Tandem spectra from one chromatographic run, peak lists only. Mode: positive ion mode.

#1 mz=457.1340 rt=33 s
457.131,1000
140.068,188
241.104,35
120.082,30
166.088,30
219.021,27
237.032,27
317.089,22
325.094,20
85.030,18
173.014,17
191.025,9
359.070,8
141.072,7
162.030,6
169.049,6
282.185,6

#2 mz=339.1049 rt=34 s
339.105,1000
166.086,195
120.081,183
185.045,41
85.030,37
116.072,32
143.072,24
161.020,24
208.085,23
137.061,22
97.066,20
95.050,14
109.066,14
99.045,14
97.029,13
136.077,13
209.106,12
85.066,12
123.081,11
141.092,11
167.072,11
309.063,11
84.082,11
239.006,10
141.055,10
139.077,9
173.014,9
206.094,9
309.098,9
184.075,9
153.092,9
196.991,9
205.051,9
86.097,8
149.061,8
107.087,8

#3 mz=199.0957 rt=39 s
199.095,1000
99.044,879
181.086,872
135.080,792
95.050,774
139.075,730
155.070,500
111.081,417
93.070,416
163.075,416
153.091,365
109.065,346
97.065,340
137.060,290
154.088,289
121.065,280
113.060,270
141.055,255
123.044,226
107.086,214
83.050,204
140.047,171
81.070,160
95.086,157
128.952,149
79.055,134
85.029,127
146.961,127
123.082,116
85.065,111
165.091,108
125.060,102
127.075,102
169.050,99
183.065,96
111.044,94

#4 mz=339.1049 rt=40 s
206.092,1000
207.095,264
167.072,192
85.030,161
99.045,107
268.071,100
97.066,90
123.045,75
97.030,73
215.061,64
259.069,59
322.168,57
140.070,56
109.066,56
141.092,54
273.067,53
83.050,52
125.061,50
184.075,49
95.050,49
127.077,47
153.091,45
87.046,45
143.071,43
257.112,43
132.848,42
81.071,40
107.086,39
79.012,30

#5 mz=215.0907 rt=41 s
107.086,1000
125.096,905
215.089,701
99.044,665
109.065,646
158.096,625
95.050,594
167.070,375
81.070,346
83.050,346
151.075,322
181.086,286
97.066,271
153.091,262
155.070,249
127.075,232
123.082,231
111.081,224
137.060,224
139.075,223
113.060,197
179.070,196
93.070,191
203.059,187
197.080,186
116.071,184
97.029,174
95.087,170
199.097,167
79.055,150
179.109,147
125.060,146
169.086,139
111.044,139
163.075,137
105.070,130

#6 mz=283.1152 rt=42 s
283.115,1000
152.057,120
121.030,64
167.072,53
239.153,46
109.066,43
89.061,42
95.050,39
99.045,39
253.089,39
225.077,38
133.088,38
242.999,38
265.110,38
123.082,37
95.087,36
104.072,34
267.123,31
163.076,23
85.030,20
111.081,20
136.063,20
209.080,19
112.088,18
81.071,18
87.045,18
97.066,18
193.051,17
205.124,17
217.017,17
83.050,16
215.061,16
267.088,15
201.045,15
123.045,15
200.986,15

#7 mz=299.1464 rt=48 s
151.039,1000
99.044,525
281.140,498
241.108,494
187.030,472
167.072,416
181.052,366
109.066,335
139.041,335
95.051,313
112.088,312
116.072,284
85.029,171
81.071,161
97.030,160
205.040,157
153.092,154
187.007,151
282.174,151
181.087,145
187.110,143
123.082,142
151.076,139
191.024,138
273.069,138
137.061,134
225.078,131
83.050,127
169.051,126
282.143,123
281.107,122
95.086,122
97.066,120
149.061,119
121.066,118
173.014,113

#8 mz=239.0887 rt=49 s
239.089,1000
221.079,49
162.093,48
144.081,48
157.050,47
89.060,45
99.044,45
95.050,44
222.116,42
163.075,41
109.065,32
105.035,31
81.070,30
123.081,29
223.095,29
208.097,28
135.081,27
195.125,27
181.051,25
125.060,24
179.109,24
95.087,24
97.066,22
107.087,21
137.062,20
167.072,20
177.093,20
176.110,19
153.093,19
111.082,19
121.066,19
83.051,18
105.071,18
93.071,17
133.087,17
217.019,17

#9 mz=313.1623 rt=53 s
149.060,1000
105.034,158
151.039,57
255.125,39
167.072,38
163.040,35
95.051,35
297.136,34
123.045,34
215.059,33
99.045,32
199.066,31

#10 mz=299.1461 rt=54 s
299.145,1000
281.141,51
95.050,33
116.072,32
99.046,32
281.105,32
109.066,31
241.108,30
217.078,28
125.097,27
181.052,26
123.082,24
111.082,23
151.040,15
167.071,15
112.088,15
85.029,15
107.087,14
97.030,14
139.040,14
199.066,12
162.081,12
81.071,12
153.092,11
125.061,11
205.052,10
143.108,10
93.071,10
262.965,10
215.060,10
171.087,10
124.077,9
127.076,9
89.061,9
207.103,9
83.050,9

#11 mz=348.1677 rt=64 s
151.075,1000
85.029,112
152.079,110
169.088,65
189.090,52
144.066,50
127.039,47
145.050,43
217.083,40
86.097,38
97.030,33
132.104,32

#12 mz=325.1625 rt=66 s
194.092,1000
299.105,865
176.082,414
232.030,264
316.108,238
114.093,235
307.157,231
214.016,183
85.030,176
281.099,98
99.045,83
145.050,78
97.030,62
170.028,57
307.121,57
309.136,57
297.114,56
309.171,53
141.092,51
188.038,50
205.040,50
195.098,49
186.024,48
81.071,47
215.062,41
187.030,41
133.065,41
204.034,40
308.158,40
181.051,37
299.927,33
87.045,33
123.082,32
221.841,32
89.061,31
127.040,31

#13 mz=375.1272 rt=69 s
375.125,1000
329.102,103
313.131,95
137.061,80
123.046,65
114.092,28
257.075,25
140.070,24
151.040,22
116.072,20
217.082,20
181.050,19
301.074,18
245.080,18
314.133,18
85.030,17
205.173,17
367.042,17
86.097,17
247.061,16
139.040,16
248.722,16
331.127,15
198.876,15
112.074,14

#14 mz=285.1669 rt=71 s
182.154,1000
267.161,522
267.125,399
112.087,393
184.170,383
228.163,346
130.099,327
114.104,255
109.066,254
270.185,254
99.045,246
95.087,236
125.061,233
158.094,231
107.087,225
121.066,224
167.072,209
81.071,208
95.050,204
211.098,203
253.089,201
241.078,189
123.081,150
215.062,121
151.077,112
85.030,112
252.173,112
97.066,106
93.071,102
137.061,100
123.045,98
163.077,98
116.072,97
181.087,94
111.082,90
141.092,88

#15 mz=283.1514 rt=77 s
225.110,1000
265.142,795
99.046,630
95.050,491
89.061,431
267.125,399
109.066,394
225.077,379
239.153,371
121.030,350
123.082,338
265.110,337
183.103,317
247.137,312
266.149,304
135.082,294
111.082,272
152.058,261
97.066,260
253.090,252
215.061,231
133.087,197
167.108,177
147.081,176
243.058,159
85.066,157
165.092,155
107.087,149
107.050,146
205.123,139
223.097,137
112.088,137
127.077,136
181.088,136
81.071,133
153.092,133

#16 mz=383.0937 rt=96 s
383.094,1000
252.134,103
171.102,37
187.136,29
140.070,29
127.041,28
85.030,25
234.127,22
184.076,19
367.176,18
181.051,17
183.102,17
282.070,13
223.096,11
81.071,11
233.044,10
103.040,10
107.087,9
257.073,9
145.051,9
271.086,8
139.040,8
203.130,8
99.045,8
365.163,8
169.124,7
109.066,7
95.050,7
153.092,7
271.031,6
172.107,6
325.167,6
167.072,6
343.859,6
123.046,6
215.034,6

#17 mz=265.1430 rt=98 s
175.075,1000
135.080,895
247.132,772
203.106,768
187.112,602
161.096,575
165.091,571
175.111,560
119.086,554
159.117,548
201.127,543
159.080,476
229.122,475
147.080,475
95.050,454
121.065,446
105.070,429
109.065,403
217.122,378
145.101,364
173.096,363
111.044,351
131.086,341
93.070,309
193.086,299
123.081,291
211.112,285
157.103,273
173.132,262
189.127,261
113.060,260
107.086,249
137.096,240
99.044,236
189.091,232
149.096,227

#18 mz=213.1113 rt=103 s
135.080,1000
153.091,776
213.110,640
195.101,612
167.070,573
107.086,509
93.070,417
95.086,401
149.096,398
155.070,376
109.065,358
85.065,317
129.055,302
177.091,292
107.049,291
81.070,267
125.096,260
167.107,260
95.050,245
155.106,233
127.112,214
140.047,213
99.044,201
197.117,186
163.039,182
111.081,170
131.086,168
111.044,148
101.024,143
195.150,142
83.050,141
163.077,130
125.060,125
123.080,122
151.075,120
121.101,118

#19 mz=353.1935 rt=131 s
335.189,1000
337.168,969
123.044,878
109.065,777
99.045,732
335.150,688
95.050,662
150.055,624
152.072,607
281.135,597
323.152,552
135.080,527
107.087,496
123.081,472
97.066,471
163.077,461
111.082,422
165.091,412
93.070,404
125.098,398
183.101,395
83.050,386
112.088,383
95.087,375
121.066,368
85.066,367
207.104,348
149.098,341
127.077,335
237.114,329
137.098,325
275.123,322
161.098,321
336.192,319
225.090,317
137.061,314

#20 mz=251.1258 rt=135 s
251.129,1000
85.065,94
123.081,75
109.065,68
99.044,68
175.111,66
135.080,58
95.049,55
206.081,55
107.049,51
233.117,49
93.070,49
107.086,46
235.132,45
125.060,43
145.101,43
149.096,42
173.096,42
81.070,41
133.101,41
121.065,40
95.086,39
119.086,38
191.107,37
193.122,37
105.070,37
113.060,35
235.096,35
193.085,34
131.085,33
120.081,33
111.081,32
147.080,30
233.156,29
217.122,29
97.065,28

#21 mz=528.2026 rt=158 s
181.049,1000
182.053,113
199.060,92
325.091,79
343.102,64
155.070,39

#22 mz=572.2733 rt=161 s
167.070,1000
193.086,207
405.190,157
163.075,134
181.049,118
168.073,103
355.154,81
181.086,74
387.179,72
211.097,57
161.062,51
177.091,50
406.194,46
151.075,38
137.060,35
179.070,35
194.092,34
233.117,33

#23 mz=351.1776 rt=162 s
99.044,1000
133.101,775
125.096,727
236.139,717
293.178,688
109.065,686
107.086,674
123.081,617
183.102,587
333.211,571
137.096,546
135.080,514
333.172,514
335.189,476
149.096,461
95.050,447
251.125,446
93.071,436
95.086,429
223.134,418
218.129,399
153.091,391
101.060,387
119.086,386
165.093,384
125.060,357
111.081,356
85.065,350
121.101,349
121.065,333
97.065,333
293.141,327
167.109,324
209.120,322
315.200,312
105.070,311

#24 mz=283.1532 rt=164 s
99.044,1000
283.151,773
183.101,231
165.091,194
97.065,181
125.060,140
207.101,116
137.096,109
123.080,108
265.143,104
139.075,100
95.086,100
111.081,97
93.070,95
109.065,92
95.050,87
135.080,83
101.060,81
155.106,79
247.133,75
107.086,75
119.086,75
100.048,65
125.096,64
83.050,61
205.122,60
163.112,60
147.080,58
81.070,57
161.096,55
109.101,55
145.101,55
223.132,51
149.096,51
121.101,50
85.065,49

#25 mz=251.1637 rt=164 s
251.168,1000
169.122,941
93.070,859
133.101,849
125.096,814
123.080,710
111.081,618
151.112,594
233.153,588
99.044,522
85.065,521
175.112,517
109.065,480
105.070,386
107.086,384
135.080,368
95.086,362
119.086,337
81.070,310
109.101,310
193.086,287
145.101,268
149.096,267
95.050,265
135.117,261
147.117,254
193.122,250
157.101,244
215.143,242
113.060,227
125.060,224
121.065,212
235.132,205
173.132,191
131.086,189
207.138,188

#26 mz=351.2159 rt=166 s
351.220,1000
99.044,174
293.173,148
125.096,125
333.211,122
335.189,113
149.096,112
109.065,110
236.139,107
333.172,100
123.081,100
183.102,98
153.091,95
107.086,95
209.120,89
315.201,84
93.070,83
135.080,82
165.091,81
167.107,79
195.101,77
95.086,76
111.081,76
189.127,74
127.075,71
125.060,70
137.096,69
133.101,68
145.101,68
85.065,66
121.101,65
95.050,63
119.086,62
139.075,60
101.060,59
97.065,57

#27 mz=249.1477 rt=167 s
249.151,1000
191.106,299
189.127,251
123.081,246
231.137,231
99.044,227
131.085,209
109.065,209
159.080,208
149.096,199
133.101,186
187.075,184
135.080,181
107.086,176
125.096,174
233.153,164
93.070,163
145.101,159
189.091,150
163.112,149
85.065,147
173.096,146
161.096,145
111.081,144
119.086,132
121.065,131
81.070,127
105.070,123
169.122,122
175.112,120
231.102,116
95.050,115
151.112,114
95.086,113
147.117,99
171.117,99

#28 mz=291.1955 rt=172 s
99.044,1000
123.081,912
125.096,831
107.086,810
127.112,793
163.112,777
109.065,741
275.105,679
95.086,677
149.096,639
119.086,610
135.080,565
121.101,556
145.101,533
133.101,524
147.117,521
139.039,520
273.189,513
93.070,509
155.106,506
85.065,482
136.062,465
81.070,457
189.127,457
109.101,453
105.070,445
165.091,414
205.122,388
123.044,374
153.091,365
131.086,356
95.050,343
111.081,343
137.096,341
171.117,340
127.075,337

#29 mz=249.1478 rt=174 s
249.151,1000
163.112,367
191.106,312
145.101,312
189.130,281
109.065,281
231.142,251
107.086,240
133.101,240
93.070,238
123.081,233
105.070,227
233.157,225
119.086,223
95.050,219
131.086,217
99.044,216
171.117,207
95.086,195
135.080,195
121.065,190
173.099,185
81.070,182
159.080,171
109.103,164
147.117,163
161.098,160
149.096,158
175.114,150
137.096,147
147.080,143
233.117,134
189.091,133
231.102,132
177.055,132
157.101,131

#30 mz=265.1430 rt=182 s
265.142,1000
99.044,347
249.152,306
231.138,266
95.050,251
109.065,250
119.086,228
123.081,218
145.101,218
149.096,215
191.107,215
93.070,214
247.136,206
107.086,206
161.098,198
121.065,192
105.070,187
209.117,182
167.107,181
135.080,175
95.086,175
205.122,174
189.127,172
249.116,172
85.065,172
133.101,169
171.117,158
111.044,157
147.080,157
131.086,154
121.101,154
193.089,153
159.117,146
187.112,145
189.091,143
173.096,142

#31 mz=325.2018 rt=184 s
99.044,1000
125.096,751
109.065,721
325.204,663
107.086,598
123.081,517
127.075,510
93.070,422
95.050,403
95.086,397
307.195,388
163.112,381
205.122,373
289.184,362
135.080,343
143.107,334
119.086,326
153.091,323
121.101,314
149.096,312
223.133,311
85.065,308
81.070,304
137.096,300
109.101,287
99.081,286
111.081,279
97.065,276
137.060,270
183.104,264
83.050,259
145.101,255
161.096,253
165.091,253
133.101,252
105.070,244

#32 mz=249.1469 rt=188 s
249.150,1000
109.065,151
85.065,133
99.044,130
145.101,120
123.081,106
189.127,105
131.086,105
93.070,104
191.106,103
105.070,100
107.086,97
135.080,95
133.101,92
231.138,87
119.086,84
175.112,84
95.086,84
173.096,83
121.065,82
147.117,81
171.117,78
81.070,75
159.080,74
163.112,73
121.101,72
149.096,71
233.153,70
189.091,65
95.050,65
187.075,59
157.101,57
173.135,54
161.096,54
97.066,53
109.101,52

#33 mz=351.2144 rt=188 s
99.044,1000
109.065,901
293.177,746
125.096,738
333.211,726
251.125,688
123.081,673
107.086,600
93.070,571
235.094,562
95.086,538
153.091,518
149.096,517
165.091,498
121.101,478
133.101,470
167.107,461
127.075,458
335.189,452
135.080,442
81.070,432
111.081,423
85.065,422
95.050,405
183.102,405
97.065,402
163.112,389
105.071,381
195.101,373
119.086,362
151.112,347
125.060,343
99.081,336
139.075,333
295.151,326
121.065,324

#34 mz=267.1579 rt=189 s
267.156,1000
183.101,336
99.044,312
151.075,305
123.080,289
249.152,276
152.083,263
209.117,260
105.034,255
123.117,233
107.086,221
81.070,216
233.153,212
109.065,210
231.138,206
121.101,203
191.107,200
166.062,197
119.086,197
145.101,196
93.070,187
163.111,173
189.127,167
95.086,159
167.106,159
105.070,157
133.101,150
179.106,150
95.049,149
127.075,147
135.080,146
125.096,145
251.164,143
149.096,141
85.065,139
137.096,138

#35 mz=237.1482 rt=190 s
237.151,1000
139.075,574
219.138,462
151.075,377
109.065,369
149.096,296
193.084,278
93.070,261
123.081,261
99.081,249
95.050,236
107.086,223
153.091,222
99.044,222
95.086,220
133.101,219
81.070,218
221.153,200
111.081,200
141.091,195
135.080,193
219.102,192
161.096,191
119.086,178
221.117,176
121.101,162
125.096,159
105.070,152
179.109,148
159.117,137
137.096,133
193.159,132
97.065,131
127.112,130
85.065,130
131.086,128

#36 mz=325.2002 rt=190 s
325.204,1000
99.044,742
251.161,701
137.060,614
163.075,458
125.096,450
123.081,447
109.065,440
107.086,393
95.086,346
95.050,338
135.080,325
307.195,324
181.049,317
97.065,312
121.065,298
151.075,292
119.086,288
137.096,286
153.091,271
289.184,271
93.070,270
121.101,262
149.096,258
133.101,250
127.077,250
205.122,247
99.081,247
161.096,246
145.101,246
111.081,246
165.091,245
85.065,244
127.112,241
163.111,236
133.065,225

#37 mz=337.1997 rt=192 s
337.198,1000
99.044,71
109.065,68
123.081,62
95.050,59
319.194,53
135.080,51
95.086,50
111.081,48
93.070,47
107.086,46
149.096,45
125.096,45
153.091,43
137.096,40
133.101,37
85.065,36
127.075,36
165.091,35
279.162,35
121.101,34
81.070,34
145.101,31
109.101,30
97.065,30
119.086,30
155.107,30
125.060,30
121.065,27
83.050,27
147.117,27
141.091,27
127.112,27
303.200,26
151.075,25
105.071,25

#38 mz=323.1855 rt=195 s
323.188,1000
99.044,542
163.111,364
123.080,351
109.065,347
135.080,318
181.049,300
153.091,287
121.101,287
95.086,281
107.049,271
85.065,269
107.086,245
93.070,245
95.050,226
305.179,220
111.081,213
97.065,213
125.096,212
137.096,202
265.143,201
119.086,201
113.060,198
149.096,198
145.101,194
161.096,186
155.106,184
81.070,183
249.146,183
165.091,181
121.065,180
287.168,175
105.070,174
109.101,168
307.195,168
101.060,163

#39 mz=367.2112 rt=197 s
367.209,1000
99.044,848
165.090,300
109.065,258
349.201,182
93.070,177
123.080,170
107.086,154
183.101,147
137.096,141
173.060,139
125.060,134
107.049,133
95.050,129
125.096,125
95.086,119
335.182,104
119.086,104
135.080,97
97.065,94
133.101,93
147.080,93
81.070,91
225.109,90
111.081,88
331.191,84
149.096,82
101.060,79
161.096,78
127.075,78
99.081,76
123.042,76
145.101,75
163.112,75
109.101,75
267.157,73

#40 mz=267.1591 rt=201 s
267.157,1000
99.044,557
249.152,482
209.117,428
109.065,424
123.081,391
107.086,377
121.101,352
95.086,342
93.070,339
135.080,335
81.070,334
231.138,316
85.065,289
191.107,280
95.050,271
111.081,267
167.107,259
149.096,259
145.101,254
163.112,247
119.086,239
97.065,224
189.130,224
105.070,223
101.060,220
125.096,215
127.112,215
133.101,206
127.075,203
109.101,193
207.138,188
137.096,184
147.117,183
205.122,181
131.086,181

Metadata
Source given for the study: drinking fountain
Instrument: Q Exactive
Preparation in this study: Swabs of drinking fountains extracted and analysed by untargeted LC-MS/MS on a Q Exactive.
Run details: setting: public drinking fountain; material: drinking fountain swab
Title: Wide MS Course Human Habitat Group 5
Tags: Metabolomics, Meta-metabolimcs
